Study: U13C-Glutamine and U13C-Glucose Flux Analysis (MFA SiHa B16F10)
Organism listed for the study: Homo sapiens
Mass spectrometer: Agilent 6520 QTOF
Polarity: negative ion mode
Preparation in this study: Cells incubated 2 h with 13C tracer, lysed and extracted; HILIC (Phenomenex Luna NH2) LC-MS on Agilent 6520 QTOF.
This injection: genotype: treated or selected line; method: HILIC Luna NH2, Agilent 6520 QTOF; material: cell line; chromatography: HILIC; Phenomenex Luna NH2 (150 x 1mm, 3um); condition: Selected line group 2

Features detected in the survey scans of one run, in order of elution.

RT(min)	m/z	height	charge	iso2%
24.10	285.094	1.3e3	-	-
24.10	555.814	1.2e3	-	-
24.10	968.711	1.0e3	-	-
24.12	880.023	2.0e3	-	-
24.12	168.963	2.0e3	-	-
24.12	983.002	1.7e3	-	-
24.12	120.037	1.4e3	-	-
24.12	691.975	1.1e3	-	-
24.14	551.812	1.7e3	-	-
24.14	208.070	1.3e3	-	-
24.14	443.865	1.1e3	-	-
24.14	486.802	1.0e3	-	-
24.15	276.929	2.0e3	-	-
24.19	195.031	1.3e3	-	-
24.19	270.932	1.1e3	-	-
24.20	330.897	1.4e3	-	-
24.20	212.912	1.1e3	-	-
24.20	556.805	1.0e3	-	-
24.22	295.889	2.5e3	-	-
24.22	838.745	2.2e3	-	-
24.22	516.826	1.8e3	-	-
24.24	176.933	2.2e3	-	-
24.24	434.837	1.2e3	-	-
24.25	348.860	1.4e3	-	-
24.25	805.766	1.3e3	-	-
24.25	408.823	1.2e3	-	-
24.27	637.786	3.2e3	-	-
24.27	275.106	1.4e3	-	-
24.27	193.055	1.3e3	-	-
24.29	272.884	2.6e3	-	-
24.29	340.895	1.9e3	-	-
24.29	177.042	1.5e3	-	-
24.29	150.939	1.2e3	-	-
24.29	285.100	1.2e3	-	-
24.30	174.058	2.2e3	-	-
24.30	137.042	1.0e3	-	-
24.30	743.769	9.9e2	-	-
24.34	538.809	1.1e3	1	-
24.37	235.923	1.3e3	-	-
24.39	330.901	1.3e3	-	-
24.39	1041.042	1.0e3	-	-
24.40	382.902	1.4e3	-	-
24.40	555.813	1.1e3	-	-
24.40	820.735	1.1e3	1	48
24.42	890.731	1.2e3	1	-
24.42	654.757	1.1e3	-	-
24.42	307.080	9.9e2	-	-
24.44	285.096	1.3e3	-	-
24.45	559.809	2.1e3	-	-
24.47	516.826	1.9e3	-	-
24.47	956.974	1.2e3	-	-
24.47	788.756	1.1e3	-	-
24.47	255.234	1.0e3	-	-
24.49	561.819	1.9e3	-	-
24.49	674.797	1.6e3	-	-
24.49	417.871	1.4e3	-	-
24.50	400.865	1.7e3	-	-
24.50	443.868	1.2e3	-	-
24.50	378.905	1.0e3	-	-
24.52	276.927	1.9e3	-	-
24.54	941.720	1.2e3	-	-
24.54	538.809	1.1e3	-	-
24.54	390.815	9.8e2	-	-
24.55	264.008	1.4e3	-	-
24.57	516.818	2.0e3	-	-
24.57	382.904	1.3e3	-	-
24.59	175.957	1.7e3	-	-
24.59	725.791	1.2e3	-	-
24.60	254.955	1.4e3	-	-
24.60	408.824	1.3e3	-	-
24.60	177.042	1.2e3	-	-
24.62	195.034	1.2e3	-	-
24.64	208.934	1.1e3	-	-
24.64	265.006	1.0e3	-	-
24.65	373.865	1.5e3	-	-
24.67	330.846	2.0e3	-	-
24.67	551.815	2.0e3	-	-
24.67	175.955	1.8e3	-	-
24.67	330.898	1.4e3	-	-
24.67	1001.922	1.4e3	-	-
24.67	434.968	1.2e3	-	-
24.69	459.830	1.8e3	-	-
24.70	562.826	1.6e3	-	-
24.72	208.072	1.4e3	-	-
24.72	195.032	1.1e3	-	-
24.72	805.770	1.1e3	-	-
24.74	865.739	1.4e3	-	-
24.75	865.734	1.7e3	-	-
24.75	556.802	1.1e3	-	-
24.75	418.862	1.0e3	-	-
24.77	235.921	1.2e3	-	-
24.79	742.754	1.6e3	-	-
24.80	673.778	1.0e3	-	-
24.82	562.836	1.4e3	-	-
24.82	522.847	1.1e3	-	-
24.82	631.787	1.0e3	-	-
24.84	317.891	2.5e3	-	-
24.84	177.039	1.4e3	-	-
24.85	330.848	1.9e3	-	-
24.85	157.123	1.1e3	-	-
